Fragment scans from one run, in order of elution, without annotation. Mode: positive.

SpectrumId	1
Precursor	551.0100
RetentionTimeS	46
115.9628[100]|117.9609[56]|126.9705[38]|183.9537[56]|229.9232[73]|236.9561[44]|247.9298[52]|247.9885[40]|256.9665[77]|319.9351[35]|
321.9334[58]|322.9375[50]|345.8597[41]|369.4395[45]|413.9224[39]|429.9432[47]|432.9543[44]|433.9393[64]|454.9294[47]|487.8926[38]|
493.9851[34]|527.9850[42]|528.5043[90]|530.4725[39]|536.9933[39]|545.9646[41]|547.4569[37]|548.0517[42]

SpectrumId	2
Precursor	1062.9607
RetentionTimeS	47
232.9206[23]|238.9560[11]|300.9220[11]|301.8450[11]|320.9176[12]|321.9412[21]|337.8917[11]|372.8518[11]|411.8786[14]|563.9718[14]|
565.9685[15]|622.0196[11]|658.9871[12]|677.9754[39]|789.9919[24]|881.9659[12]|901.9976[15]|976.0269[13]|977.9557[56]|978.9420[24]|
993.9463[18]|995.9352[32]|1005.9622[25]|1021.9364[41]|1037.9719[12]|1039.9420[100]|1040.9440[31]|1057.9598[15]

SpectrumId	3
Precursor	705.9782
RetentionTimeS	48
208.9636[9]|245.9323[8]|274.9307[8]|290.9332[10]|295.9425[7]|327.0786[6]|327.9641[8]|416.9899[7]|433.0224[8]|439.2660[6]|
453.2151[7]|473.9330[6]|496.9826[7]|517.9916[6]|521.9999[7]|538.0045[8]|542.0261[9]|562.0015[7]|579.9815[59]|599.9877[8]|
602.0280[36]|603.0109[10]|622.0204[11]|635.9712[8]|649.9307[6]|685.9692[6]|686.0109[13]|705.9805[100]

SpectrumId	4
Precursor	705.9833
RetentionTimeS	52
82.9459[5]|225.9054[5]|254.9467[5]|269.9366[10]|289.9540[6]|315.9434[5]|326.8807[6]|336.9398[7]|351.9499[5]|359.2626[8]|
363.9137[5]|393.9695[5]|400.9666[6]|479.0065[7]|540.9904[5]|579.9778[21]|582.0054[9]|583.0097[4]|584.0499[4]|602.0156[35]|
603.0146[7]|603.0574[4]|622.0106[5]|645.9855[5]|665.9852[4]|685.9785[8]|686.9612[5]|705.9780[100]

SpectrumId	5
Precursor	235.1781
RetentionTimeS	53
86.0961[20]|102.0633[3]|173.0804[4]|192.9970[3]|217.1084[17]|218.0902[5]|218.1150[4]|235.1795[100]

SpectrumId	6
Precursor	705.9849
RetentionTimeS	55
86.0924[5]|186.9598[5]|227.9941[8]|237.0548[4]|239.8717[5]|247.9978[5]|269.9363[4]|283.8788[6]|285.9483[4]|332.9730[5]|
435.9743[11]|453.2138[4]|457.9979[12]|467.2474[5]|495.9287[7]|495.9677[5]|542.0034[4]|562.0202[5]|576.2452[5]|579.9846[7]|
582.0346[4]|602.0277[27]|622.0312[9]|638.0045[5]|664.0726[12]|685.9782[7]|686.0197[4]|705.9832[100]

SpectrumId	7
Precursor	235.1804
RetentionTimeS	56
86.0961[21]|87.1000[4]|166.1294[4]|171.1029[5]|173.0763[3]|191.1506[4]|194.9886[4]|217.1086[7]|235.1835[100]

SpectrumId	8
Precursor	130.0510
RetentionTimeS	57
84.0775[20]|130.0500[100]

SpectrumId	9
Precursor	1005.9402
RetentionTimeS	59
86.0968[60]|169.0153[31]|245.9789[32]|247.9460[27]|249.9405[22]|314.9138[29]|319.9343[21]|339.9400[22]|342.9141[26]|377.8807[39]|
413.9105[29]|433.9454[27]|489.8950[39]|501.9663[23]|509.9259[29]|565.9588[26]|566.9378[27]|621.9289[55]|657.9526[57]|677.9817[87]|
678.9939[26]|733.9420[26]|789.9892[49]|790.9902[38]|882.9807[23]|902.0097[80]|902.9933[27]|922.0194[100]

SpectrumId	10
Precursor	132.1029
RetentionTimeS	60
75.0249[14]|86.0966[26]|102.0917[9]|132.1050[100]

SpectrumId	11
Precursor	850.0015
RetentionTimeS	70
227.9292[2]|228.9101[1]|236.9605[1]|245.9383[2]|247.9363[1]|299.9281[2]|317.9387[1]|319.9345[2]|359.9500[1]|411.9442[1]|
431.9453[2]|451.9519[1]|471.9557[1]|543.9619[3]|563.9663[4]|583.9721[1]|635.9724[1]|655.9733[3]|675.9836[9]|676.9769[1]|
695.9809[1]|808.0016[100]|809.0051[18]|810.0057[3]

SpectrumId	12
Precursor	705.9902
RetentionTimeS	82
228.9149[4]|246.9251[5]|251.9879[5]|265.9480[4]|278.9533[8]|287.9474[10]|315.9543[6]|327.0781[12]|351.9679[6]|373.9691[4]|
408.7536[4]|431.0762[5]|447.9278[4]|453.9993[5]|496.3529[5]|497.9840[5]|518.0117[8]|525.9827[6]|557.9910[5]|561.9297[5]|
579.9844[24]|582.0306[9]|602.0262[24]|603.0422[5]|639.9761[4]|664.0846[5]|685.9886[8]|705.9836[100]

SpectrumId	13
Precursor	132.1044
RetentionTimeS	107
86.0970[47]|87.0919[7]|113.0606[7]|132.1024[100]

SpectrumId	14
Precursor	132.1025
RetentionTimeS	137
86.0969[42]|115.0402[8]|132.1039[100]

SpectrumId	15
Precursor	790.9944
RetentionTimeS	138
242.9349[12]|247.9886[20]|248.9270[14]|274.9267[17]|288.9337[11]|299.9973[11]|319.9358[11]|350.9712[11]|352.9435[11]|424.4853[24]|
469.8962[11]|472.4853[15]|477.9735[12]|509.9022[24]|517.9922[11]|519.0038[16]|521.9643[14]|530.9168[12]|542.0020[21]|563.0038[15]|
565.9640[11]|602.0167[100]|603.0308[23]|644.0096[15]|657.9403[21]|679.3516[14]|706.9691[25]|790.9861[45]

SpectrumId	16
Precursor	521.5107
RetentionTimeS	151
149.0210[46]|228.9157[38]|229.9127[44]|245.9334[38]|248.9099[43]|250.9137[25]|257.0509[21]|259.9261[30]|271.9031[25]|293.2123[22]|
297.0859[21]|321.9348[97]|322.9357[20]|324.9250[24]|350.9626[31]|366.9040[32]|376.8533[21]|453.9553[25]|454.9498[23]|475.0825[22]|
479.1430[20]|480.4919[28]|480.9863[26]|482.4799[40]|498.4960[100]|507.5023[40]|508.0079[43]|508.5076[33]

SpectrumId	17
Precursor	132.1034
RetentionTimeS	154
86.0957[34]|132.1018[100]

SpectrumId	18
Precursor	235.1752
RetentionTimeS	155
86.0969[100]|87.0993[70]|95.0876[70]|212.9624[86]|217.1075[58]|229.0810[50]

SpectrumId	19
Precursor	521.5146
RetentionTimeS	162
95.0119[37]|170.9752[66]|175.9821[39]|176.9928[42]|228.9041[41]|232.9179[54]|234.9218[41]|236.9689[64]|244.9570[43]|247.9279[62]|
254.9634[90]|312.9682[44]|318.9077[41]|339.9760[39]|377.8881[59]|413.9185[44]|433.9451[49]|442.0081[42]|447.2852[58]|451.9484[72]|
453.9485[100]|454.9208[47]|458.9455[44]|479.3380[38]|480.4796[82]|480.9244[38]|498.4984[47]|518.9963[60]

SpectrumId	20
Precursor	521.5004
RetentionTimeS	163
168.9740[15]|175.9835[26]|228.9052[17]|229.9206[100]|246.9332[18]|247.9291[37]|249.8508[11]|288.0134[26]|299.9261[11]|301.8703[18]|
306.8738[10]|313.0013[23]|321.9262[29]|334.9767[19]|342.9957[15]|344.9370[14]|358.9370[13]|390.8965[20]|391.3107[15]|424.4834[29]|
430.9336[16]|433.9423[43]|442.0114[15]|453.9489[43]|454.9572[16]|480.4836[35]|509.9037[21]|510.0122[13]

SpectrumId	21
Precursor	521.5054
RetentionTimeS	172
101.0998[80]|132.1038[61]|150.9703[92]|167.0335[52]|238.9554[53]|246.9353[59]|247.9380[60]|250.9124[56]|277.9285[62]|306.8663[53]|
311.8674[58]|312.9293[56]|312.9599[57]|321.9271[70]|358.9374[62]|365.9287[68]|431.9288[89]|433.9349[72]|451.9546[66]|454.9293[86]|
474.9454[51]|480.4869[100]|480.9785[69]|498.4825[59]|498.5212[62]|498.9914[57]|507.5101[57]|508.4785[50]

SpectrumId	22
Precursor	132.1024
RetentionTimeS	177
86.0968[50]|87.0986[22]|132.1043[100]

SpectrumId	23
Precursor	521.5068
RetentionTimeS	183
149.0282[46]|166.0315[31]|228.9095[37]|229.9271[55]|239.1993[31]|244.9307[30]|245.9437[31]|247.0181[51]|247.9993[31]|258.9597[27]|
267.9359[32]|279.1590[25]|321.9348[100]|338.9254[31]|350.0453[27]|368.9786[26]|386.2002[27]|413.9124[53]|433.9446[93]|453.9399[53]|
457.3191[26]|462.9696[26]|483.3316[27]|498.4926[32]|498.5191[43]|507.5084[62]|510.5082[33]|516.5337[38]

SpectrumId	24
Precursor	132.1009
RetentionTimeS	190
86.0990[32]|132.1026[100]

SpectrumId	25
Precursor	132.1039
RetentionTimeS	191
86.0957[13]|132.1029[100]

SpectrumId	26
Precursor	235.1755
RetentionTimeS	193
86.0974[100]|101.0584[15]|177.1661[26]|190.1624[14]|192.9457[9]|217.1070[19]

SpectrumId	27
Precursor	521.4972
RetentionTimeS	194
95.0430[29]|168.9778[47]|181.0390[32]|223.8924[30]|227.9275[80]|236.9572[57]|246.9253[34]|247.0036[36]|250.9165[100]|272.0367[34]|
283.9854[51]|299.9238[39]|319.9355[30]|321.9289[73]|332.9929[44]|339.9035[33]|368.9862[44]|377.8928[58]|397.9126[39]|398.1526[39]|
451.9527[34]|453.9686[67]|454.9339[88]|461.9705[38]|473.9810[36]|498.4845[34]|498.5123[39]|507.9039[30]

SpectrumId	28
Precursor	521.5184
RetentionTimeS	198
95.0093[39]|169.9788[43]|186.9878[69]|226.9194[74]|229.9374[68]|241.9120[39]|247.9322[67]|249.9050[43]|259.9332[49]|270.2532[65]|
285.8763[55]|297.9265[39]|299.9345[42]|309.9279[66]|321.9296[40]|322.9194[52]|325.9923[43]|330.0162[41]|330.9765[56]|332.9659[42]|
337.9348[56]|341.9301[48]|342.9220[60]|368.9658[43]|433.9503[100]|453.9444[61]|454.9233[42]|507.4911[59]

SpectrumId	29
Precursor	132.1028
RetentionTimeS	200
86.0959[66]|86.4968[5]|132.1036[100]

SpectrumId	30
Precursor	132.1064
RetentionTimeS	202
86.0962[19]|87.0981[5]|132.1024[100]

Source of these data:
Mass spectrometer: maXis
This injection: run type: blank
Dataset: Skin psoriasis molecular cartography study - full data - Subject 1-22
